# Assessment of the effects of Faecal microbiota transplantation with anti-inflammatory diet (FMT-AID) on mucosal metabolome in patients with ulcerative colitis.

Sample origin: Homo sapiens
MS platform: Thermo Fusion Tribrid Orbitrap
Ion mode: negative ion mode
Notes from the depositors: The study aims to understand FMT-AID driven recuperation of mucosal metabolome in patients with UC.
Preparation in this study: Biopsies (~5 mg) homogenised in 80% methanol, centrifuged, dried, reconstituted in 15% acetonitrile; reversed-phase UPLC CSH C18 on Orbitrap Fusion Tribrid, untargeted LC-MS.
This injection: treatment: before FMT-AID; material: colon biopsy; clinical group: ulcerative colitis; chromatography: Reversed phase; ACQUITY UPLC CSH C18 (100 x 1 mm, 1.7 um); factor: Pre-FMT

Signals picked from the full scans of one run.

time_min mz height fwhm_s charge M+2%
0.17 363.876 7.0e3 12 - -
0.17 182.046 6.6e3 23 - -
0.23 209.919 8.6e3 19 - -
0.26 198.885 1.9e4 21 - -
0.26 116.926 1.2e4 14 - -
0.26 152.925 8.1e3 18 - -
0.26 108.935 7.3e3 16 - -
0.26 174.887 7.2e3 11 - -
0.26 123.028 6.4e3 23 - -
0.26 183.066 6.1e3 18 - -
0.26 161.082 5.3e3 18 - -
0.29 129.936 8.7e4 21 - -
0.29 118.927 5.1e4 23 - -
0.29 163.897 2.8e4 19 - -
0.29 311.852 1.7e4 18 - -
0.29 119.907 1.7e4 18 - -
0.29 165.894 1.3e4 12 - -
0.29 199.001 6.8e3 19 - -
0.29 157.931 6.3e3 19 - -
0.29 137.035 6.1e3 20 - -
0.29 172.061 6.1e3 25 - -
0.29 482.812 5.8e3 12 - -
0.32 261.851 5.7e4 18 - -
0.32 184.916 4.6e4 23 - -
0.32 116.931 1.4e4 19 - -
0.32 174.926 1.4e4 21 - -
0.32 257.857 1.3e4 18 - -
0.32 130.936 1.1e4 18 - -
0.32 324.859 9.8e3 14 - -
0.32 396.891 9.2e3 19 - -
0.32 262.851 8.5e3 12 - -
0.32 150.934 8.5e3 18 - -
0.32 205.933 8.2e3 23 - -
0.32 85.946 7.6e3 12 - -
0.32 387.834 7.0e3 12 - -
0.32 392.870 6.9e3 11 - -
0.32 193.927 5.9e3 11 - -
0.32 211.908 5.7e3 11 - -
0.32 121.904 5.6e3 12 - -
0.32 176.934 5.6e3 12 - -
0.35 99.926 4.7e4 21 - -
0.35 371.901 3.7e4 23 - -
0.35 328.904 2.5e4 27 - -
0.35 311.834 2.2e4 18 - -
0.35 221.947 2.0e4 23 - -
0.35 490.817 1.8e4 23 - -
0.35 143.935 1.4e4 21 - -
0.35 377.844 1.4e4 16 - -
0.35 330.899 1.1e4 19 - -
0.35 200.881 1.1e4 19 - -
0.35 209.935 1.1e4 23 - -
0.35 439.889 8.7e3 14 - -
0.35 416.847 8.2e3 12 - -
0.35 100.926 7.4e3 11 - -
0.35 201.906 6.8e3 9 - -
0.35 488.829 6.7e3 14 - -
0.35 235.933 6.4e3 11 - -
0.35 406.813 6.3e3 7 - -
0.35 193.932 6.1e3 14 - -
0.35 147.947 5.5e3 18 - -
0.35 154.895 5.2e3 16 - -
0.35 314.874 4.6e3 9 - -
0.38 114.934 9.8e4 21 - -
0.38 352.854 6.3e4 18 - -
0.38 353.896 4.8e4 21 - -
0.38 90.994 4.2e4 28 - -
0.38 309.857 4.0e4 19 - -
0.38 275.919 3.3e4 19 - -
0.38 209.927 2.4e4 21 - -
0.38 420.841 2.4e4 16 - -
0.38 291.884 2.3e4 23 - -
0.38 236.927 2.2e4 23 - -
0.38 424.818 2.1e4 18 - -
0.38 403.879 1.6e4 16 - -
0.38 218.854 1.3e4 21 - -
0.38 390.875 1.2e4 21 - -
0.38 116.915 1.1e4 21 - -
0.38 554.834 1.0e4 18 - -
0.38 136.894 1.0e4 14 - -
0.38 194.906 9.9e3 19 - -
0.38 241.900 9.0e3 18 - -
0.38 458.862 8.2e3 18 - -
0.38 159.103 7.8e3 7 - -
0.38 357.873 7.8e3 12 - -
0.38 150.916 7.4e3 16 - -
0.38 182.900 7.3e3 19 - -
0.38 576.815 7.0e3 16 - -
0.38 307.896 6.9e3 9 - -
0.38 343.906 6.9e3 16 - -
0.38 287.906 6.8e3 18 - -
0.38 259.856 6.5e3 11 - -
0.38 185.916 6.3e3 11 - -
0.38 520.828 6.3e3 18 - -
0.38 278.853 6.2e3 21 - -
0.41 307.891 3.4e4 23 - -
0.41 291.865 3.3e4 19 - -
0.41 356.831 3.1e4 16 - -
0.41 375.878 2.3e4 19 - -
0.41 309.870 2.2e4 19 - -
0.41 359.853 2.0e4 14 - -
0.41 289.886 1.9e4 23 - -
0.41 118.933 1.8e4 25 - -
0.41 536.823 1.7e4 19 - -
0.41 329.839 1.6e4 16 - -
0.41 421.884 1.5e4 18 - -
0.41 154.975 1.4e4 18 - -
0.41 324.882 1.3e4 21 - -
0.41 325.901 1.2e4 18 - -
0.41 161.936 1.2e4 12 - -
0.41 241.892 1.2e4 21 - -
0.41 443.866 1.1e4 18 - -
0.41 117.936 1.0e4 12 - -
0.41 306.859 9.1e3 14 - -
0.41 171.947 7.6e3 12 - -
0.41 256.847 6.9e3 11 - -
0.41 172.958 6.9e3 18 - -
0.41 203.087 5.8e3 9 - -
0.44 160.935 1.0e5 16 - -
0.44 91.013 4.1e4 21 - -
0.44 365.884 4.0e4 21 - -
0.44 134.895 3.8e4 18 - -
0.44 159.939 3.0e4 14 - -
0.44 145.923 2.2e4 18 - -
0.44 89.033 1.2e4 23 - -
0.44 91.006 1.1e4 23 - -
0.44 136.892 1.1e4 21 - -
0.44 336.890 9.4e3 25 - -
0.44 98.939 8.9e3 14 - -
0.44 427.859 7.8e3 18 - -
0.44 75.010 6.3e3 12 - -
0.44 114.056 6.2e3 12 - -
0.47 229.874 3.6e4 23 - -
0.47 246.887 3.6e4 23 - -
0.47 217.866 1.3e4 18 - -
0.47 142.929 1.2e4 12 - -
0.47 267.848 8.2e3 18 - -
0.49 264.927 4.0e4 9 - -
0.49 215.869 2.5e4 21 - -
0.49 116.921 2.4e4 21 - -
0.49 113.926 1.2e4 18 - -
0.52 341.947 6.5e4 11 - -
0.52 102.989 5.8e4 7 - -
0.52 114.989 5.7e4 9 - -
0.52 91.006 2.9e4 25 - -
0.55 173.007 9.2e4 9 - -
0.55 258.918 6.9e4 7 - -
0.55 91.013 3.1e4 7 - -
0.58 157.012 5.8e4 7 - -
0.61 298.881 1.1e5 5 - -
0.61 145.098 6.0e4 7 - -
0.67 164.957 8.2e4 12 - -
0.70 178.018 8.2e4 7 - -
0.70 131.035 8.2e4 9 - -
0.70 295.083 6.8e4 7 - -
0.73 168.989 1.1e5 7 - -
0.73 145.031 1.1e5 7 - -
0.73 193.989 9.4e4 9 - -
0.73 203.035 8.5e4 7 - -
0.73 267.008 8.1e4 11 - -
0.73 161.936 7.9e4 7 - -
0.73 258.075 6.2e4 16 - -
0.76 247.057 1.1e5 5 - -
0.76 326.046 9.3e4 7 - -
0.76 159.011 6.5e4 11 - -
0.79 220.943 1.1e5 14 - -
0.79 220.083 9.0e4 7 - -
0.79 99.009 8.5e4 16 - -
0.79 85.029 8.5e4 16 - -
0.79 364.985 7.9e4 7 - -
0.79 96.980 6.4e4 7 - -
0.79 302.065 6.2e4 7 - -
0.79 314.993 4.7e4 14 - -
0.82 201.035 1.0e5 7 - -
0.82 551.147 9.9e4 7 - -
0.82 233.007 9.6e4 9 - -
0.82 533.136 8.7e4 7 - -
0.82 342.071 6.0e4 16 - -
0.82 521.068 4.9e4 7 - -
0.82 293.028 4.8e4 9 - -
0.82 511.107 4.7e4 9 - -
0.82 258.039 4.6e4 11 - -
0.85 98.974 1.1e5 26 - -
0.85 96.971 9.9e4 16 - -
0.85 383.047 9.7e4 7 - -
0.85 372.082 8.4e4 5 - -
0.85 289.070 8.1e4 7 - -
0.85 149.045 7.7e4 14 - -
0.85 365.049 5.8e4 11 - -
0.85 163.025 5.6e4 12 - -
0.85 197.039 5.6e4 9 - -
0.85 353.054 5.5e4 5 - -
0.85 194.976 4.4e4 18 - -
0.85 178.940 3.7e4 18 - -
0.85 273.038 3.5e4 23 - -
0.85 202.997 3.4e4 16 - -
0.85 261.020 3.4e4 9 - -
0.85 518.137 3.2e4 9 - -
0.85 387.054 3.1e4 14 - -
0.88 379.028 1.1e5 9 - -
0.88 763.193 1.0e5 14 - -
0.88 585.144 9.0e4 7 - -
0.88 96.971 7.5e4 16 - -
0.88 96.980 7.4e4 26 - -
0.88 390.081 6.5e4 18 - -
0.88 161.063 6.4e4 12 - -
0.88 241.012 6.4e4 26 - -
0.88 500.126 5.6e4 9 - -
0.88 132.923 5.2e4 12 - -
0.88 194.952 4.8e4 14 - -
0.88 194.916 4.6e4 11 - -
0.88 136.893 3.6e4 16 - -
0.88 245.007 3.5e4 11 - -
0.88 167.837 3.5e4 25 - -
0.88 154.975 2.9e4 57 - -
0.88 439.050 2.0e4 7 - -
0.88 440.048 1.9e4 9 - -
0.91 250.973 1.1e5 12 - -
0.91 469.060 8.9e4 12 - -
0.91 253.050 8.6e4 19 - -
0.91 226.997 8.1e4 7 - -
0.91 259.014 8.0e4 19 - -
0.91 451.050 7.6e4 14 - -
0.91 137.892 6.9e4 16 - -
0.91 294.928 6.2e4 12 - -
0.91 478.097 5.5e4 12 - -
0.91 290.011 5.3e4 12 - -
0.91 602.030 4.7e4 9 - -
0.91 296.983 4.5e4 12 - -
0.91 268.916 4.5e4 14 - -
0.91 348.950 4.3e4 11 - -
0.91 158.925 3.5e4 14 - -
0.91 861.170 3.3e4 11 - -
0.91 484.987 3.2e4 11 - -
0.91 284.978 3.2e4 16 - -
0.91 169.834 2.9e4 23 - -
0.91 270.986 2.8e4 21 - -
0.91 101.934 2.4e4 11 - -
0.91 408.081 2.4e4 11 - -
0.91 192.967 2.3e4 16 - -
0.91 228.994 2.2e4 12 - -
0.91 116.921 2.1e4 18 - -
0.91 488.058 1.6e4 9 - -
0.91 508.144 1.4e4 12 - -
0.94 319.044 1.1e5 26 - -
0.94 260.934 8.7e4 11 - -
0.94 194.928 8.5e4 7 - -
0.94 388.065 8.0e4 11 - -
0.94 304.034 7.8e4 5 - -
0.94 197.895 7.4e4 12 - -
0.94 381.812 7.2e4 11 - -
0.94 476.958 6.5e4 12 - -
0.94 290.088 6.2e4 14 - -
0.94 319.811 5.8e4 12 - -
0.94 198.918 5.5e4 14 - -
0.94 424.966 5.1e4 11 - -
0.94 386.974 5.0e4 11 - -
0.94 574.936 4.5e4 11 - -
0.94 510.859 4.3e4 7 - -
0.94 417.021 4.2e4 16 - -
0.94 321.809 3.9e4 23 - -
0.94 358.948 3.9e4 28 - -
0.94 110.976 3.9e4 11 - -
0.94 80.967 3.4e4 30 - -
0.94 343.020 3.3e4 14 - -
0.94 496.003 3.1e4 14 - -
0.94 374.905 3.0e4 11 - -
0.94 199.969 2.9e4 23 - -
0.94 549.063 2.9e4 19 - -
0.94 436.966 2.8e4 11 - -
0.94 306.939 2.8e4 18 - -
0.94 181.900 2.8e4 11 - -
0.94 399.010 2.7e4 11 - -
0.94 190.952 2.7e4 18 - -
0.94 330.870 2.6e4 7 - -
0.94 383.809 2.6e4 14 - -
0.94 268.983 2.4e4 16 - -
0.94 138.890 2.2e4 23 - -
0.94 124.991 2.0e4 7 - -
0.94 313.010 1.8e4 9 - -
0.97 294.999 7.2e4 33 - -
0.97 298.911 6.3e4 35 - -
0.97 378.981 6.2e4 44 - -
0.97 326.065 5.9e4 14 - -
0.97 396.888 5.4e4 12 - -
0.97 552.954 4.1e4 11 - -
0.97 159.965 3.7e4 12 - -
0.97 303.817 3.4e4 18 - -
0.97 365.817 3.1e4 23 - -
0.97 371.015 3.0e4 23 - -
0.97 143.970 2.5e4 23 - -
0.97 394.991 2.4e4 19 - -
0.97 526.998 2.1e4 7 - -
0.97 236.024 2.0e4 12 - -
0.97 484.904 1.8e4 7 - -
0.97 134.950 1.7e4 28 - -
0.97 305.814 1.7e4 21 - -
1.00 159.011 1.1e5 7 - -
1.00 333.027 1.1e5 5 - -
1.00 350.950 1.1e5 5 - -
1.00 118.948 7.1e4 30 - -
1.00 232.940 6.7e4 10 - -
1.00 356.991 4.9e4 46 - -
1.00 261.805 4.4e4 41 - -
1.00 489.042 4.4e4 18 - -
1.00 328.968 4.2e4 10 - -
1.00 438.982 4.1e4 14 - -
1.00 209.808 3.3e4 10 - -
1.00 80.982 3.2e4 30 - -
1.00 423.055 3.1e4 12 - -
1.00 386.927 2.8e4 14 - -
1.00 560.079 2.6e4 14 - -
1.00 259.068 2.3e4 26 - -
1.00 328.062 2.3e4 10 - -
1.00 617.030 2.2e4 9 - -
1.00 460.964 2.2e4 18 - -
1.02 214.996 1.1e5 7 - -
1.02 190.973 8.6e4 28 - -
1.02 221.902 8.4e4 14 - -
1.02 363.034 7.9e4 7 - -
1.02 701.192 7.3e4 9 - -
1.02 321.023 7.0e4 12 - -
1.02 442.120 6.8e4 7 - -
1.02 325.041 4.2e4 7 - -
1.02 459.068 4.0e4 32 - -
1.02 343.052 3.6e4 10 - -
1.02 434.071 3.3e4 7 - -
1.02 223.900 3.0e4 14 - -
1.02 415.027 2.9e4 16 - -
1.02 259.031 2.7e4 28 - -
1.02 146.962 2.1e4 19 - -
1.02 310.994 1.9e4 25 - -
1.02 266.989 1.5e4 32 - -
1.05 259.876 9.8e4 14 - -
1.05 295.853 6.4e4 11 - -
1.05 116.035 5.2e4 472 - -
1.05 280.993 2.7e4 10 - -
1.05 211.001 2.4e4 30 - -
1.05 331.948 2.3e4 9 - -
1.05 382.031 1.7e4 23 - -
1.08 133.031 1.0e5 11 - -
1.08 125.001 8.3e4 21 - -
1.08 148.044 5.9e4 5 - -
1.08 293.856 5.6e4 11 - -
1.08 89.033 5.4e4 14 - -
1.08 91.028 4.7e4 30 - -
1.08 116.072 4.2e4 7 - -
1.08 197.802 3.3e4 9 - -
1.08 301.052 3.1e4 32 - -
1.08 80.983 2.7e4 23 - -
1.08 287.958 2.2e4 19 - -
1.08 369.036 2.1e4 23 - -
1.08 80.976 1.7e4 12 - -
1.08 229.049 1.6e4 18 - -
1.11 226.012 8.9e4 5 - -
1.11 462.102 2.0e4 28 - -
1.14 307.048 2.9e4 18 - -
1.14 206.870 2.8e4 39 - -
1.14 152.023 2.5e4 7 - -
1.14 211.049 2.4e4 7 - -
1.14 213.017 1.1e4 23 - -
1.17 245.810 5.8e4 39 - -
1.17 300.040 4.1e4 46 - -
1.17 152.996 3.7e4 41 - -
1.17 288.950 2.1e4 37 - -
1.17 333.895 1.1e4 18 - -
1.20 161.026 1.0e5 23 - -
1.20 200.934 6.2e4 30 - -
1.20 114.024 4.9e4 21 - -
1.20 377.084 4.8e4 14 - -
1.20 385.070 4.3e4 16 - -
1.20 89.026 3.7e4 28 - -
1.20 126.998 2.5e4 19 - -
1.20 160.030 2.5e4 21 - -
1.20 298.963 1.5e4 35 - -
1.20 362.987 1.4e4 7 - -
1.20 222.842 1.2e4 21 - -
1.23 443.108 3.1e4 19 - -
1.23 78.919 3.0e4 33 - -
1.23 503.093 3.0e4 19 - -
1.23 453.100 2.9e4 11 - -
1.23 80.917 2.9e4 37 - -
1.23 290.071 2.8e4 21 - -
1.23 413.061 2.5e4 9 - -
1.23 435.090 2.3e4 11 - -
1.23 281.020 2.2e4 26 - -
1.23 89.026 1.8e4 28 - -
1.23 398.998 1.8e4 18 - -
1.23 366.058 1.7e4 9 - -
1.23 355.055 1.6e4 11 - -
1.23 243.755 1.5e4 34 - -
1.23 224.843 1.3e4 21 - -
1.23 122.894 1.3e4 48 - -
1.23 297.919 1.2e4 19 - -
1.23 252.875 1.0e4 12 - -
1.26 333.094 6.6e4 21 - -
1.26 89.026 4.6e4 23 - -
1.26 318.997 2.8e4 25 - -
1.26 251.863 1.6e4 25 - -
1.26 239.760 1.4e4 35 - -
1.26 239.821 1.4e4 27 - -
